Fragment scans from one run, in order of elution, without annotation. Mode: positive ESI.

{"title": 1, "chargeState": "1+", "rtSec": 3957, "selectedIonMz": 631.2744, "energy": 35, "peaks": [[299.157, 6], [463.247, 4], [478.289, 14], [479.227, 36], [480.323, 10], [481.308, 21], [581.693, 6], [582.382, 77], [596.478, 9], [600.201, 100], [613.762, 17], [614.383, 44]]}

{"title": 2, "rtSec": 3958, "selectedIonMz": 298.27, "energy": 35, "peaks": [[280.255, 100]]}

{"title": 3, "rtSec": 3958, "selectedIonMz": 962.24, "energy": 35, "peaks": [[369.383, 15], [382.097, 5], [468.077, 10], [524.584, 13], [533.676, 16], [620.627, 16], [678.191, 22], [686.730, 17], [781.881, 5], [864.033, 45], [925.954, 24], [928.881, 100], [943.592, 74], [944.278, 25]]}

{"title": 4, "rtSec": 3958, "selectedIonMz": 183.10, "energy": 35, "peaks": [[146.933, 14], [150.911, 100], [164.893, 30]]}

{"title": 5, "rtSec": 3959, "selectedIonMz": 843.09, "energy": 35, "peaks": [[280.316, 21], [296.094, 62], [323.145, 31], [379.184, 14], [388.438, 20], [445.520, 19], [549.123, 63], [564.657, 14], [576.105, 53], [652.314, 38], [661.412, 11], [682.949, 12], [707.470, 30], [741.128, 37], [750.429, 49], [770.476, 29], [784.351, 76], [788.519, 40], [808.577, 51], [811.275, 100], [812.421, 70], [824.304, 47], [827.986, 10]]}

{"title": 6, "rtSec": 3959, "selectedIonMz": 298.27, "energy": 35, "peaks": [[280.273, 100]]}

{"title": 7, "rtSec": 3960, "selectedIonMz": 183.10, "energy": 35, "peaks": [[146.868, 14], [150.980, 100], [165.048, 26]]}

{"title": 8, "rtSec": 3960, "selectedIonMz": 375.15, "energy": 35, "peaks": [[347.220, 100], [357.226, 4]]}

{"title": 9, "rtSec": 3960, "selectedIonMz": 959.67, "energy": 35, "peaks": [[381.291, 9], [541.270, 18], [657.346, 17], [681.147, 23], [817.661, 18], [840.890, 16], [913.221, 18], [920.270, 20], [921.871, 8], [927.362, 32], [941.601, 100]]}

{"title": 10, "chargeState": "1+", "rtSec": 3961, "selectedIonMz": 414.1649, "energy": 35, "peaks": [[151.920, 5], [201.226, 6], [234.987, 6], [241.090, 15], [259.150, 5], [266.285, 7], [278.054, 6], [283.038, 11], [290.107, 12], [297.319, 21], [301.222, 69], [305.302, 7], [319.213, 11], [325.193, 15], [325.939, 12], [329.396, 5], [332.349, 9], [341.033, 6], [344.380, 12], [355.166, 14], [365.324, 5], [368.167, 15], [369.155, 9], [369.986, 8], [371.332, 31], [373.131, 24], [384.884, 5], [386.194, 16], [395.234, 58], [396.356, 100], [397.329, 15], [399.208, 19], [405.304, 13]]}

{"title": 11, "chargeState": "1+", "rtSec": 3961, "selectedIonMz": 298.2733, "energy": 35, "peaks": [[280.326, 100]]}

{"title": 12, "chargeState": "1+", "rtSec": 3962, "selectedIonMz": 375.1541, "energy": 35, "peaks": [[347.196, 100]]}

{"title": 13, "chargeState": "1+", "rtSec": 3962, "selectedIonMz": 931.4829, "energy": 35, "peaks": [[455.012, 30], [572.660, 33], [599.339, 82], [642.166, 46], [671.499, 21], [731.201, 25], [763.380, 13], [768.705, 100], [783.548, 73], [794.403, 11], [842.167, 14], [855.820, 77], [870.674, 81], [877.102, 56], [903.036, 24]]}

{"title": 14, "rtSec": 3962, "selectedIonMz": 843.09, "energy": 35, "peaks": [[316.172, 8], [495.019, 14], [539.393, 28], [546.255, 6], [565.643, 5], [574.679, 41], [581.451, 23], [595.069, 6], [601.158, 10], [604.758, 24], [612.481, 15], [628.336, 10], [643.192, 13], [662.256, 27], [701.627, 20], [706.840, 25], [742.815, 8], [752.092, 21], [757.587, 18], [758.737, 12], [763.298, 16], [781.419, 26], [799.297, 8], [801.728, 25], [803.317, 100], [805.186, 9], [806.374, 55], [807.157, 42], [812.682, 16], [824.549, 17], [826.276, 44]]}

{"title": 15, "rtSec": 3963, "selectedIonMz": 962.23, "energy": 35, "peaks": [[449.235, 25], [475.107, 25], [483.304, 27], [561.451, 59], [662.064, 22], [711.007, 42], [763.002, 25], [780.803, 100], [831.681, 40], [877.111, 94], [900.769, 13], [904.099, 16], [912.074, 47], [916.349, 8], [937.105, 60], [943.336, 86], [952.550, 36]]}

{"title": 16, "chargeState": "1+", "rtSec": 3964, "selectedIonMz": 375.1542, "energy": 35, "peaks": [[347.195, 100]]}

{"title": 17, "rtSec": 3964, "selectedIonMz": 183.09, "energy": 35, "peaks": [[146.932, 10], [151.025, 100], [164.943, 24]]}

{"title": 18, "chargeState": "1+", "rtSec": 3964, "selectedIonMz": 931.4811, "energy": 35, "peaks": [[494.139, 19], [557.481, 11], [589.031, 65], [629.040, 30], [645.689, 75], [731.145, 19], [773.548, 52], [798.997, 100], [829.661, 96], [854.020, 46], [867.038, 19], [887.148, 47], [895.316, 55], [904.544, 40], [913.422, 72], [915.980, 44]]}

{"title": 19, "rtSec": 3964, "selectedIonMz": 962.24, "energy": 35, "peaks": [[356.262, 16], [553.874, 9], [598.449, 18], [683.420, 60], [684.146, 15], [810.713, 9], [815.799, 29], [836.900, 12], [839.378, 14], [867.491, 54], [875.974, 11], [915.895, 100], [957.744, 8]]}

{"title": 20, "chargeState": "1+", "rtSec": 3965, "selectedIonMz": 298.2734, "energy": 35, "peaks": [[253.217, 5], [271.061, 7], [281.245, 100]]}

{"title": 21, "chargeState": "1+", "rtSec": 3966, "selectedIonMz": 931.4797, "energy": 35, "peaks": [[601.727, 24], [626.036, 7], [689.378, 33], [695.722, 31], [754.908, 5], [827.947, 24], [856.247, 33], [859.668, 15], [867.808, 13], [872.212, 20], [897.114, 17], [913.553, 100]]}

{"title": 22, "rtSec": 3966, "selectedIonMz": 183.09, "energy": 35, "peaks": [[146.909, 10], [150.972, 100], [164.969, 21]]}

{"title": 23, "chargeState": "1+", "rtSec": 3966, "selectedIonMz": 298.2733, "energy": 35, "peaks": [[271.060, 8], [280.248, 10], [281.282, 100]]}

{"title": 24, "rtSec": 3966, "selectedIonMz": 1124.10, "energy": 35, "peaks": [[519.073, 24], [609.608, 17], [983.976, 100], [1033.780, 6]]}

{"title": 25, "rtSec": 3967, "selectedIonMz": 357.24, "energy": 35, "peaks": [[321.213, 7], [339.243, 100]]}

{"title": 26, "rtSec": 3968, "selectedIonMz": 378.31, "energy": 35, "peaks": [[305.324, 8], [317.388, 5], [332.374, 100], [333.379, 4]]}

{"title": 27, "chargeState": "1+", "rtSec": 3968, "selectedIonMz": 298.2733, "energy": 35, "peaks": [[270.998, 8], [281.174, 100]]}

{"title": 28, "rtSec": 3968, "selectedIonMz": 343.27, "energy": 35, "peaks": [[148.994, 5], [283.155, 9], [315.237, 5], [325.228, 100], [329.258, 27]]}

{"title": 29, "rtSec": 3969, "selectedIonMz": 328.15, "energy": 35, "peaks": [[144.989, 5], [168.044, 4], [177.047, 100], [243.160, 6], [286.094, 5], [309.269, 21], [310.196, 28]]}

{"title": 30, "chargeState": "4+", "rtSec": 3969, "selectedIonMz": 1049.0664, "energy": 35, "peaks": [[997.771, 5], [1212.159, 6], [1776.636, 5], [1929.921, 11], [1941.646, 6], [1963.457, 6], [1977.422, 20], [1986.925, 8], [1991.131, 5], [1995.365, 100], [1999.540, 8]]}

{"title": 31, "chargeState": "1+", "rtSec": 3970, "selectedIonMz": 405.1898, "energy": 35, "peaks": [[251.201, 6], [314.981, 5], [337.175, 8], [338.314, 4], [341.271, 4], [356.239, 8], [360.196, 5], [369.392, 7], [372.412, 7], [387.229, 100]]}

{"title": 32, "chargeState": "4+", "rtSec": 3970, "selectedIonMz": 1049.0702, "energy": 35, "peaks": [[542.709, 16], [628.194, 16], [744.492, 20], [986.330, 24], [997.263, 34], [998.156, 38], [1007.626, 24], [1016.439, 35], [1020.776, 100], [1021.641, 17], [1107.548, 72], [1108.408, 24], [1121.610, 19], [1130.994, 18], [1132.239, 61], [1133.552, 14], [1138.490, 23], [1169.202, 64], [1199.630, 17], [1204.961, 19], [1211.473, 33], [1212.502, 32], [1237.951, 20], [1239.313, 22], [1287.176, 15], [1315.669, 34], [1316.354, 79], [1317.262, 19], [1372.602, 16], [1373.505, 19], [1522.258, 15], [1901.943, 54], [1942.892, 17], [1960.022, 81], [1971.155, 46], [1994.545, 14]]}

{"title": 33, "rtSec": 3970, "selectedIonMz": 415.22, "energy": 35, "peaks": [[397.204, 100]]}

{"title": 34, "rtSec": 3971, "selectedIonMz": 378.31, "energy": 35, "peaks": [[137.153, 7], [139.041, 6], [153.147, 5], [159.180, 5], [163.150, 7], [164.912, 10], [193.173, 8], [204.148, 6], [205.165, 6], [214.950, 4], [216.786, 4], [219.243, 4], [222.908, 6], [236.816, 6], [241.183, 5], [253.022, 7], [289.308, 5], [293.363, 10], [297.180, 6], [303.101, 18], [305.229, 100], [315.291, 21], [318.327, 7], [328.314, 5], [333.332, 66], [337.099, 6], [342.808, 43], [348.346, 13], [350.176, 29], [351.136, 7], [360.207, 51], [361.307, 69], [362.915, 22], [364.144, 8], [369.011, 17]]}

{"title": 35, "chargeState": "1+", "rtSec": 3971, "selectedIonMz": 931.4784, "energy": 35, "peaks": [[502.403, 54], [528.288, 24], [584.958, 100], [595.384, 12], [672.723, 23], [683.440, 63], [724.145, 19], [746.932, 22], [833.916, 42], [852.579, 64], [873.640, 14], [888.477, 39], [896.006, 80], [913.881, 86], [914.556, 29]]}

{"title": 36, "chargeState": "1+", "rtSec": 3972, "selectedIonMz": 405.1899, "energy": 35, "peaks": [[337.275, 8], [355.226, 11], [356.162, 19], [359.181, 6], [369.337, 10], [387.093, 100], [388.409, 5], [390.163, 6]]}

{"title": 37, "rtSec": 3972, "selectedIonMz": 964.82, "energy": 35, "peaks": [[315.679, 9], [571.338, 17], [629.545, 10], [700.712, 59], [711.148, 8], [764.007, 15], [819.284, 13], [906.984, 78], [908.819, 24], [910.839, 12], [924.381, 100], [932.036, 54], [934.029, 5], [947.490, 6]]}

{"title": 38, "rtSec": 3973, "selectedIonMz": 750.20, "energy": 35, "peaks": [[303.215, 32], [313.285, 19], [418.317, 27], [440.358, 29], [442.200, 17], [443.509, 35], [475.260, 23], [493.380, 13], [506.988, 51], [509.372, 30], [517.458, 30], [529.390, 16], [538.440, 16], [578.419, 33], [580.222, 29], [581.240, 14], [591.271, 63], [597.392, 13], [605.753, 5], [616.472, 21], [667.682, 69], [678.218, 32], [696.308, 20], [712.176, 11], [714.048, 45], [731.747, 86], [732.736, 100], [734.368, 70]]}

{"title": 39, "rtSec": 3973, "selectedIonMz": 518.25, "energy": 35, "peaks": [[251.214, 8], [270.927, 7], [281.201, 7], [291.096, 6], [302.022, 5], [303.142, 6], [305.274, 11], [309.300, 7], [315.161, 11], [316.346, 5], [323.153, 6], [330.200, 20], [375.862, 6], [381.792, 15], [386.759, 33], [390.975, 8], [405.309, 9], [419.310, 8], [420.406, 13], [442.301, 6], [444.846, 15], [446.289, 9], [452.749, 26], [463.227, 5], [472.445, 13], [473.575, 5], [474.936, 9], [483.092, 27], [487.129, 6], [490.358, 15], [499.085, 38], [500.198, 100], [501.263, 18], [504.682, 24], [509.274, 28], [509.923, 14]]}

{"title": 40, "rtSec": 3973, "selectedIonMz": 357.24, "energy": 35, "peaks": [[297.175, 5], [321.325, 11], [329.125, 4], [339.255, 100], [340.218, 4]]}

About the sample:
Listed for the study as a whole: food metagenome, blank sample
Instrument: LTQ-FT (Thermo Fisher Scientific)
This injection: organism: food metagenome; food: Pork sausage Vienna
Data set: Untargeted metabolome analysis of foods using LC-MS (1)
